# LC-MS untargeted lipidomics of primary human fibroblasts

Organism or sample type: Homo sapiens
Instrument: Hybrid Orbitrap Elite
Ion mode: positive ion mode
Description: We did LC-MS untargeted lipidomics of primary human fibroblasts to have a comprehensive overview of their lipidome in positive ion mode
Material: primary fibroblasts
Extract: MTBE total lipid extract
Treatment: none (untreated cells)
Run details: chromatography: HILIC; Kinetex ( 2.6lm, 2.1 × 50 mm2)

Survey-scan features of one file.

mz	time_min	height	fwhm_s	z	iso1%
250.954	6.40	3.9e3	4	-	-
353.252	6.40	3.2e3	4	-	-
759.221	6.41	9.3e3	7	-	-
220.206	6.41	7.7e3	7	-	-
388.254	6.41	7.0e3	20	-	-
476.306	6.41	6.4e3	26	-	-
484.384	6.41	4.8e3	10	-	-
327.254	6.41	4.3e3	11	-	-
310.223	6.43	7.0e3	20	-	-
218.071	6.43	5.3e3	21	-	-
486.342	6.43	5.3e3	7	-	-
227.164	6.43	5.1e3	6	-	-
286.238	6.43	4.2e3	6	-	-
468.389	6.44	7.8e3	28	-	-
907.259	6.44	5.3e3	16	-	-
217.105	6.45	1.0e4	5	-	-
312.920	6.45	8.2e3	26	-	-
344.228	6.45	7.2e3	36	-	-
340.233	6.45	5.7e3	11	-	-
283.175	6.45	4.1e3	14	-	-
315.178	6.47	6.4e3	11	-	-
309.063	6.47	6.2e3	4	-	-
428.337	6.47	5.6e3	4	-	-
667.642	6.47	4.9e3	13	-	-
386.326	6.47	4.6e3	14	-	-
213.160	6.47	3.4e3	5	-	-
420.319	6.48	6.7e3	31	-	-
444.332	6.48	6.3e3	10	-	-
238.201	6.48	6.1e3	4	-	-
259.098	6.48	5.7e3	6	-	-
400.350	6.49	6.2e3	24	-	-
223.989	6.49	5.9e3	18	-	-
492.404	6.49	5.1e3	12	-	-
1146.338	6.49	5.1e3	5	-	-
408.368	6.49	4.9e3	5	-	-
458.347	6.49	4.6e3	10	-	-
613.552	6.49	4.2e3	12	-	-
280.264	6.49	4.1e3	6	-	-
330.264	6.51	5.4e3	4	-	-
430.389	6.51	5.3e3	13	-	-
308.280	6.51	4.5e3	14	-	-
215.080	6.52	7.5e3	17	-	-
496.421	6.52	3.9e3	10	-	-
346.032	6.54	5.9e3	18	-	-
329.194	6.54	5.1e3	9	-	-
254.196	6.54	4.8e3	21	-	-
760.218	6.54	4.7e3	4	-	-
513.838	6.54	4.5e3	27	-	-
540.447	6.55	7.5e3	15	-	-
233.065	6.56	8.2e3	8	-	-
723.513	6.56	5.2e3	7	-	-
378.358	6.56	4.0e3	10	-	-
253.216	6.56	3.5e3	4	-	-
261.131	6.58	5.6e3	8	-	-
271.917	6.58	5.4e3	16	-	-
484.384	6.58	4.8e3	12	-	-
388.394	6.58	3.3e3	5	-	-
317.193	6.59	1.2e4	6	-	-
285.096	6.59	1.2e4	3	-	-
372.347	6.59	1.1e4	14	-	-
347.183	6.59	9.3e3	3	-	-
293.196	6.59	7.0e3	12	-	-
349.003	6.59	4.9e3	17	-	-
335.279	6.59	4.8e3	6	-	-
221.074	6.59	3.9e3	7	-	-
332.139	6.60	7.8e3	19	-	-
528.389	6.60	6.8e3	17	-	-
372.311	6.60	6.3e3	13	-	-
300.897	6.60	6.0e3	2	-	-
315.178	6.60	6.0e3	12	-	-
332.213	6.60	5.7e3	19	-	-
374.290	6.60	5.4e3	11	-	-
664.624	6.60	4.3e3	16	-	-
498.379	6.60	4.3e3	8	-	-
223.169	6.62	5.4e3	6	-	-
290.916	6.62	5.4e3	11	-	-
313.237	6.62	4.7e3	19	-	-
209.201	6.62	4.4e3	10	-	-
206.847	6.62	2.4e3	7	-	-
312.238	6.63	7.7e3	34	-	-
834.237	6.63	5.6e3	9	-	-
224.186	6.63	4.4e3	7	-	-
225.196	6.65	6.7e3	12	-	-
360.170	6.65	5.9e3	10	-	-
430.316	6.65	5.0e3	7	-	-
440.358	6.65	4.6e3	8	-	-
385.061	6.66	7.9e3	30	-	-
374.063	6.66	7.7e3	6	-	-
512.415	6.66	7.4e3	23	-	-
610.576	6.66	7.1e3	27	-	-
444.332	6.66	6.8e3	8	-	-
441.332	6.66	5.5e3	8	-	-
394.353	6.66	4.9e3	5	-	-
287.889	6.66	4.2e3	6	-	-
213.160	6.66	4.2e3	5	-	-
430.389	6.66	3.8e3	5	-	-
396.332	6.67	6.3e3	15	-	-
304.300	6.67	5.8e3	21	-	-
482.405	6.67	5.3e3	16	-	-
456.368	6.67	5.0e3	11	-	-
